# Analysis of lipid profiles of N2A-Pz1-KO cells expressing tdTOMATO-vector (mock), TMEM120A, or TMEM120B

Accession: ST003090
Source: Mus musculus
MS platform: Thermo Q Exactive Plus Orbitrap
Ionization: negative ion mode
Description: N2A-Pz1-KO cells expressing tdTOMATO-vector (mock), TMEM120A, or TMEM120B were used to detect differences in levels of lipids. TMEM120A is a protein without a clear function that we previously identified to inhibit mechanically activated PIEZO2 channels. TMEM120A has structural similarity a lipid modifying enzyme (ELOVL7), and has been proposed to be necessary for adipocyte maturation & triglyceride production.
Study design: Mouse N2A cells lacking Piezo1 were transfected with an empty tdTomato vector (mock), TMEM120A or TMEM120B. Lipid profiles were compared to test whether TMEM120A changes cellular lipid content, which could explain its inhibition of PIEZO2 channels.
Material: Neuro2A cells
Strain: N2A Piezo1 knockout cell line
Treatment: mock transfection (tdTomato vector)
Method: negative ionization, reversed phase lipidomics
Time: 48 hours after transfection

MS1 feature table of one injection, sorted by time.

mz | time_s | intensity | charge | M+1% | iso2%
696.0559 | 1330 | 5.1e4 | - | - | -
226.0577 | 1330 | 4.5e4 | - | - | -
289.0494 | 1330 | 4.3e4 | - | - | -
608.9908 | 1330 | 1.4e5 | 1 | 25 | -
341.1088 | 1330 | 1.0e5 | - | - | -
358.9947 | 1330 | 9.8e4 | - | - | -
718.0146 | 1330 | 7.1e4 | - | - | -
444.9848 | 1331 | 2.9e5 | 1 | 13 | 36
307.9976 | 1331 | 2.5e5 | - | - | -
783.0283 | 1331 | 2.0e5 | - | - | -
554.0069 | 1331 | 1.6e5 | - | - | -
282.9757 | 1331 | 1.3e5 | - | - | -
523.0008 | 1331 | 1.1e5 | - | - | -
440.9980 | 1331 | 1.1e5 | - | - | -
687.0087 | 1331 | 1.1e5 | - | - | -
702.0276 | 1331 | 8.5e4 | - | - | -
743.0118 | 1331 | 6.9e4 | - | - | -
210.0385 | 1331 | 4.4e4 | - | - | -
390.0006 | 1331 | 3.4e5 | 1 | 10 | -
613.0484 | 1331 | 2.4e5 | 1 | 27 | -
528.9845 | 1331 | 8.2e4 | - | - | -
769.0130 | 1331 | 5.8e4 | - | - | -
430.0319 | 1331 | 5.4e4 | - | - | -
465.0159 | 1331 | 5.2e4 | - | - | -
778.0601 | 1331 | 4.4e4 | - | - | -
695.0527 | 1332 | 1.5e5 | - | - | -
431.3370 | 1332 | 1.2e5 | 1 | 28 | -
636.0101 | 1332 | 1.1e5 | - | - | -
209.0044 | 1332 | 2.9e5 | - | - | -
401.1300 | 1332 | 1.9e5 | - | - | -
266.0258 | 1332 | 5.7e4 | - | - | -
675.0252 | 1333 | 1.7e5 | 1 | 22 | -
483.1331 | 1333 | 1.2e5 | - | - | -
456.0169 | 1333 | 1.2e5 | 1 | 18 | -
690.9958 | 1333 | 1.2e5 | - | - | -
276.9917 | 1333 | 8.1e4 | - | - | -
348.0288 | 1333 | 7.1e4 | - | - | -
650.0127 | 1333 | 5.2e4 | - | - | -
378.9556 | 1333 | 4.7e4 | - | - | -
229.0308 | 1333 | 4.5e4 | - | - | -
865.0325 | 1333 | 1.2e5 | 1 | 23 | -
839.0334 | 1333 | 7.1e4 | - | - | -
773.0006 | 1333 | 6.8e4 | - | - | -
579.0048 | 1333 | 6.6e4 | - | - | -
610.9881 | 1333 | 4.7e4 | - | - | -
775.0495 | 1333 | 4.1e4 | - | - | -
209.0044 | 1334 | 3.1e5 | 1 | 10 | -
879.0478 | 1334 | 2.0e5 | 1 | 24 | 10
227.0540 | 1334 | 8.8e4 | - | - | -
961.0522 | 1334 | 8.1e4 | 1 | 32 | -
947.0367 | 1334 | 7.5e4 | - | - | -
306.9813 | 1334 | 6.6e4 | - | - | -
693.0455 | 1334 | 6.0e4 | - | - | -
799.0020 | 1334 | 5.0e4 | - | - | -
497.0016 | 1334 | 4.9e4 | - | - | -
731.0133 | 1335 | 2.3e5 | 1 | 22 | -
757.0294 | 1335 | 1.2e5 | 1 | 20 | -
388.9843 | 1335 | 1.1e5 | - | - | -
716.9980 | 1335 | 9.3e4 | - | - | -
855.0049 | 1335 | 5.1e4 | - | - | -
921.0353 | 1335 | 4.9e4 | - | - | -
400.9984 | 1335 | 4.9e4 | - | - | -
487.0010 | 1335 | 4.8e4 | - | - | -
825.0159 | 1335 | 4.5e4 | - | - | -
565.1363 | 1335 | 4.2e4 | - | - | -
894.6234 | 1335 | 4.1e4 | - | - | -
649.0092 | 1335 | 3.0e5 | - | - | -
203.0234 | 1335 | 2.3e5 | - | - | -
813.0176 | 1335 | 1.3e5 | 1 | 25 | -
634.9938 | 1335 | 1.2e5 | 1 | 29 | -
528.9572 | 1335 | 9.6e4 | - | - | -
895.0216 | 1335 | 5.8e4 | - | - | -
343.9946 | 1335 | 5.2e4 | - | - | -
351.0158 | 1335 | 5.2e4 | - | - | -
661.0078 | 1335 | 5.2e4 | - | - | -
489.0228 | 1335 | 4.2e4 | - | - | -
282.9482 | 1336 | 2.1e5 | - | - | -
320.0339 | 1336 | 1.8e5 | - | - | -
529.0375 | 1336 | 1.8e5 | - | - | -
238.9940 | 1336 | 1.6e5 | - | - | -
484.0400 | 1336 | 1.2e5 | - | - | -
292.0109 | 1336 | 1.0e5 | - | - | -
342.0781 | 1336 | 5.9e4 | - | - | -
866.5925 | 1336 | 5.7e4 | - | - | -
730.0502 | 1336 | 4.8e4 | - | - | -
269.0130 | 1336 | 4.8e4 | - | - | -
500.9769 | 1336 | 4.7e4 | - | - | -
817.5816 | 1336 | 4.3e4 | - | - | -
200.9452 | 1336 | 2.2e5 | - | - | -
511.0172 | 1336 | 1.8e5 | - | - | -
364.9512 | 1336 | 1.7e5 | - | - | -
552.9900 | 1336 | 1.3e5 | 1 | 21 | -
446.9543 | 1336 | 1.2e5 | - | - | -
844.6116 | 1336 | 1.2e5 | 1 | 54 | -
611.0413 | 1336 | 1.1e5 | - | - | -
470.9874 | 1336 | 9.4e4 | 1 | 19 | -
810.5289 | 1336 | 9.4e4 | 1 | 61 | -
284.0290 | 1336 | 8.9e4 | - | - | -
610.9605 | 1336 | 7.1e4 | - | - | -
566.0433 | 1336 | 6.9e4 | - | - | -
220.9907 | 1336 | 6.7e4 | - | - | -
433.0191 | 1336 | 5.9e4 | - | - | -
204.9404 | 1336 | 4.4e4 | - | - | -
895.6267 | 1336 | 4.2e4 | - | - | -
593.0203 | 1337 | 2.1e5 | - | - | -
402.0370 | 1337 | 1.3e5 | - | - | -
872.6423 | 1337 | 1.1e5 | - | - | -
238.0309 | 1337 | 1.1e5 | - | - | -
486.0064 | 1337 | 8.1e4 | - | - | -
648.0462 | 1337 | 5.2e4 | - | - | -
692.9651 | 1337 | 5.1e4 | - | - | -
870.6268 | 1337 | 4.7e4 | - | - | -
260.0751 | 1337 | 1.2e5 | - | - | -
627.0188 | 1337 | 9.8e4 | 1 | 18 | -
791.0267 | 1337 | 4.9e4 | - | - | -
892.5322 | 1337 | 4.6e4 | - | - | -
335.0336 | 1337 | 4.3e4 | - | - | -
709.0228 | 1338 | 5.7e4 | - | - | -
838.5632 | 1338 | 4.7e4 | - | - | -
203.0232 | 1338 | 2.7e5 | - | - | -
788.5473 | 1341 | 3.0e5 | 1 | 48 | 13
203.0232 | 1341 | 1.6e5 | - | - | -
218.0312 | 1341 | 1.2e5 | - | - | -
873.6457 | 1341 | 6.4e4 | - | - | -
816.5785 | 1341 | 7.6e4 | - | - | -
836.5494 | 1342 | 6.2e4 | - | - | -
842.5959 | 1342 | 4.3e4 | - | - | -
834.5308 | 1342 | 6.1e4 | 1 | 59 | -
217.0348 | 1342 | 5.9e4 | - | - | -
786.5318 | 1342 | 5.6e4 | 1 | 51 | -
814.5630 | 1342 | 4.2e4 | - | - | -
483.2631 | 1343 | 1.2e5 | 2 | 53 | -
484.2708 | 1344 | 9.0e4 | 2 | 63 | -
482.2547 | 1344 | 1.8e5 | 2 | 60 | -
470.2547 | 1344 | 1.7e5 | 2 | 54 | -
219.0276 | 1344 | 9.6e4 | - | - | -
481.2469 | 1344 | 4.1e4 | - | - | -
457.2470 | 1345 | 4.9e4 | - | - | -
471.2629 | 1346 | 1.5e5 | 2 | 51 | -
760.5165 | 1346 | 7.2e4 | - | - | -
818.3106 | 1348 | 8.1e4 | 1 | 38 | -
338.1320 | 1348 | 4.1e4 | 2 | 34 | -
218.9991 | 1350 | 4.9e4 | - | - | -
202.9876 | 1352 | 1.3e5 | - | - | -
218.0318 | 1352 | 5.4e4 | - | - | -
202.0265 | 1354 | 3.4e5 | 1 | 16 | -
523.0208 | 1357 | 4.4e4 | - | - | -
218.9991 | 1358 | 9.7e4 | 1 | 8 | -
359.0147 | 1359 | 2.1e5 | - | - | -
232.0140 | 1360 | 7.0e4 | - | - | -
231.9786 | 1360 | 6.3e4 | - | - | -
254.9494 | 1362 | 5.7e4 | - | - | -
202.9875 | 1363 | 2.4e5 | - | - | -
234.9759 | 1363 | 2.3e5 | 1 | 7 | 6
441.0179 | 1363 | 5.9e4 | - | - | -
614.9851 | 1363 | 5.2e4 | - | - | -
235.9737 | 1363 | 1.5e5 | 1 | 9 | -
696.9892 | 1365 | 4.2e4 | 1 | 19 | -
235.9737 | 1366 | 1.4e5 | - | - | -
375.9957 | 1366 | 7.5e4 | - | - | -
457.9988 | 1366 | 4.6e4 | - | - | -
258.9872 | 1366 | 6.5e4 | - | - | -
532.9814 | 1366 | 5.0e4 | - | - | -
284.9906 | 1369 | 6.7e4 | - | - | -
225.0169 | 1369 | 1.3e5 | - | - | -
235.9737 | 1372 | 1.3e5 | 1 | 9 | -
221.0247 | 1372 | 8.7e4 | - | - | -
218.9991 | 1373 | 8.6e4 | - | - | -
235.9737 | 1376 | 1.0e5 | - | - | -
203.0232 | 1383 | 1.4e5 | - | - | -
226.0169 | 1386 | 9.9e4 | - | - | -
294.9539 | 1387 | 4.4e4 | - | - | -
239.9702 | 1389 | 4.6e4 | - | - | -
254.9391 | 1392 | 5.8e4 | - | - | -
203.0232 | 1393 | 1.4e5 | - | - | -
234.9759 | 1393 | 1.2e5 | - | - | -
249.9782 | 1394 | 7.5e4 | - | - | -
296.9503 | 1395 | 4.3e4 | - | - | -
203.0232 | 1397 | 1.4e5 | - | - | -
234.9758 | 1400 | 1.1e5 | - | - | -
203.0231 | 1401 | 1.4e5 | - | - | -
218.9722 | 1402 | 6.6e4 | - | - | -
234.9758 | 1403 | 1.2e5 | - | - | -
203.0232 | 1404 | 1.4e5 | - | - | -
234.9758 | 1406 | 1.1e5 | - | - | -
234.9759 | 1408 | 1.1e5 | - | - | -
218.9990 | 1410 | 5.8e4 | - | - | -
234.9759 | 1410 | 1.2e5 | 1 | 9 | -
203.0232 | 1417 | 1.4e5 | - | - | -
226.0169 | 1418 | 1.2e5 | - | - | -
226.0169 | 1423 | 1.2e5 | - | - | -
234.9759 | 1424 | 1.1e5 | - | - | -
226.0169 | 1425 | 1.1e5 | - | - | -
203.0232 | 1428 | 1.4e5 | - | - | -
234.9759 | 1432 | 1.0e5 | - | - | -
296.9503 | 1434 | 4.4e4 | - | - | -
234.9759 | 1439 | 1.0e5 | - | - | -
